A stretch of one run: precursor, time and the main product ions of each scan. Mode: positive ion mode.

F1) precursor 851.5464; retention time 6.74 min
(851.5428,100%)
(847.5891,18%)
(805.5342,19%)
(747.4839,7%)
(561.2007,7%)
(535.0327,6%)
(457.2793,7%)
(415.0964,7%)
(377.2612,7%)
(183.0660,7%)

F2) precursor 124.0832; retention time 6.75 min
(124.0866,100%)
(115.9646,3%)
(113.9613,3%)
(107.0604,2%)
(83.0589,2%)

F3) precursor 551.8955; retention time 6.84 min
(455.3884,58%)
(337.1017,53%)
(287.0672,69%)
(255.2180,50%)
(244.1647,60%)
(242.1857,52%)
(233.1735,60%)
(215.1540,100%)
(117.0902,92%)
(81.0322,55%)

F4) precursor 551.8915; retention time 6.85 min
(543.3619,35%)
(456.1124,36%)
(215.1458,28%)
(186.1217,50%)
(186.0994,31%)
(182.9919,34%)
(135.8204,39%)
(118.0937,35%)
(117.0913,100%)
(110.0751,28%)

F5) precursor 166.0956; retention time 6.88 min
(166.0963,100%)
(149.0707,10%)
(148.0808,7%)
(126.0424,5%)
(125.0795,9%)
(124.0863,83%)
(120.0802,8%)
(84.9605,10%)
(82.0201,5%)
(81.0413,4%)

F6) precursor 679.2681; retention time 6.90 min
(677.4909,5%)
(539.5249,6%)
(538.5048,7%)
(537.4935,10%)
(366.1363,21%)
(365.1362,100%)
(343.7050,4%)
(338.1058,6%)
(337.1053,59%)
(271.2784,4%)

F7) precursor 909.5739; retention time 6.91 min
(909.5768,100%)
(907.6212,11%)
(906.6292,12%)
(864.5926,11%)
(863.5759,21%)
(643.0129,6%)
(471.9979,7%)
(383.0262,6%)
(204.1380,7%)
(87.0449,23%)

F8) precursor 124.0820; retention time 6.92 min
(83.0604,100%)
(82.0657,24%)

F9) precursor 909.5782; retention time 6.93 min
(909.5757,100%)
(905.6182,13%)
(864.5712,18%)
(863.5471,13%)
(617.2736,5%)
(337.1064,6%)
(264.2769,6%)
(256.1268,6%)
(204.1385,6%)
(115.0776,10%)

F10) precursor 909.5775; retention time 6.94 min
(909.5771,100%)
(905.6105,14%)
(863.5637,8%)
(805.5341,5%)
(672.1016,5%)
(343.9379,7%)
(279.1286,6%)
(259.1243,5%)
(203.1224,5%)
(87.0436,14%)

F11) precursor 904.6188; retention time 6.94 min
(904.6216,100%)
(805.5076,27%)
(748.4783,28%)
(310.9504,27%)
(264.2655,37%)
(180.9653,27%)
(124.0380,30%)
(117.0942,36%)
(88.0526,35%)
(87.0434,88%)

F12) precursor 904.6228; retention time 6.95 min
(904.6169,100%)
(864.5656,36%)
(793.0516,32%)
(723.4811,37%)
(580.9699,33%)
(519.2711,28%)
(442.0567,32%)
(358.8335,26%)
(234.0198,29%)
(203.1277,28%)

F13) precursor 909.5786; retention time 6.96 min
(909.5763,100%)
(905.5209,7%)
(896.8515,7%)
(864.5692,9%)
(863.5627,13%)
(678.3167,7%)
(571.0100,6%)
(352.9842,9%)
(276.1630,10%)
(87.0459,6%)

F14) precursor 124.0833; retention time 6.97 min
(124.0870,100%)
(84.0631,1%)
(84.0424,1%)
(83.0606,5%)

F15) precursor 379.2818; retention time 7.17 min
(379.2844,100%)
(356.9601,5%)
(337.1792,4%)
(334.1582,4%)
(333.1146,4%)
(323.1994,8%)
(314.9593,4%)
(313.8546,4%)
(239.1495,5%)
(119.9562,8%)

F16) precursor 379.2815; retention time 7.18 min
(379.2826,100%)
(357.2037,8%)
(356.0750,11%)
(338.2282,7%)
(327.2661,8%)
(279.1931,7%)
(195.9686,9%)
(195.1184,7%)
(122.8921,6%)
(82.9461,6%)

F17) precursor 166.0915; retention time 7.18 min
(156.9787,4%)
(150.0575,3%)
(149.0679,4%)
(125.0996,6%)
(125.0812,13%)
(124.0868,100%)
(107.0605,5%)
(85.0407,4%)
(84.9613,9%)
(84.0450,6%)

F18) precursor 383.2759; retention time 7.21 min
(383.2737,100%)
(367.2848,8%)
(324.1672,7%)
(285.1330,7%)
(268.1106,7%)
(224.1339,7%)
(213.0541,9%)
(206.1338,7%)
(189.0183,10%)
(183.9852,10%)

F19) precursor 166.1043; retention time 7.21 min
(149.0699,12%)
(125.0712,25%)
(124.0875,100%)
(123.0892,6%)
(115.9605,4%)
(110.8740,9%)
(109.0031,6%)
(84.0847,9%)
(83.0598,5%)
(81.0446,4%)

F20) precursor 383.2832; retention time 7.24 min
(381.4361,42%)
(374.1654,58%)
(364.9133,42%)
(256.9452,41%)
(231.1708,39%)
(184.0846,49%)
(179.0657,42%)
(164.0815,37%)
(104.9919,49%)
(84.0818,100%)

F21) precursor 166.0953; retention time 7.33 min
(166.0963,77%)
(161.9952,4%)
(148.0791,9%)
(125.0912,12%)
(125.0702,11%)
(124.0872,100%)
(84.9610,5%)
(84.0454,9%)
(83.0538,5%)
(81.0466,6%)

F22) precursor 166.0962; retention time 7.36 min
(166.0965,74%)
(149.0792,6%)
(148.0930,11%)
(126.0777,5%)
(125.0897,7%)
(124.0872,100%)
(123.0909,9%)
(108.0109,5%)
(107.0561,7%)
(84.0421,4%)

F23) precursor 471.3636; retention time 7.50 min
(471.3637,100%)
(451.3514,7%)
(426.8936,7%)
(302.9808,9%)
(272.0513,6%)
(251.0449,7%)
(216.9252,7%)
(183.0473,6%)
(175.0941,9%)
(99.0414,7%)

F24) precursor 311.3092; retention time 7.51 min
(309.2459,8%)
(272.2842,9%)
(271.2817,31%)
(271.2468,6%)
(270.2776,100%)
(270.2433,11%)
(237.0758,8%)
(220.8509,6%)
(179.1841,9%)
(149.0607,12%)

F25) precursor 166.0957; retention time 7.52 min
(166.0968,93%)
(135.0439,4%)
(125.0884,5%)
(125.0687,4%)
(124.0864,100%)
(123.0797,3%)
(121.0760,4%)
(107.0650,4%)
(83.0625,6%)
(81.0387,4%)

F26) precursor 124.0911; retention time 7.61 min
(116.9699,75%)
(108.0442,75%)
(107.0601,100%)
(84.0557,72%)
(83.0592,63%)
(79.0571,100%)

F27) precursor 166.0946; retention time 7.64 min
(166.0973,100%)
(150.0665,3%)
(148.0864,5%)
(125.0897,14%)
(125.0719,14%)
(124.0865,63%)
(122.0592,3%)
(84.9604,3%)
(84.0410,3%)
(81.0414,6%)

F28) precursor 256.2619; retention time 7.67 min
(221.1544,72%)
(219.1943,100%)
(214.0968,69%)
(212.1420,94%)
(175.0931,75%)
(175.0408,84%)
(123.1191,59%)
(104.0080,62%)
(97.1033,81%)
(95.0839,87%)

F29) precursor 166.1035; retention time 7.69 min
(161.8755,6%)
(150.0664,6%)
(148.0886,15%)
(125.0720,13%)
(125.0403,7%)
(124.0867,100%)
(83.0598,20%)

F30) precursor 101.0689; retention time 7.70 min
(101.0709,100%)
(98.0215,8%)
(88.0228,6%)
(83.0840,9%)

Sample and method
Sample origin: Homo sapiens
Acquired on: impact
Study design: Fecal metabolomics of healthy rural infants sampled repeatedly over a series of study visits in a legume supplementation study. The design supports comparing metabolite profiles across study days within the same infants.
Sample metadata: material: feces; extract: ethanol-water (9:1); clinical group: healthy; time: day 0; method: C18 reverse phase, ESI positive, Maxis Impact HD
Study: Malawi Legume Study
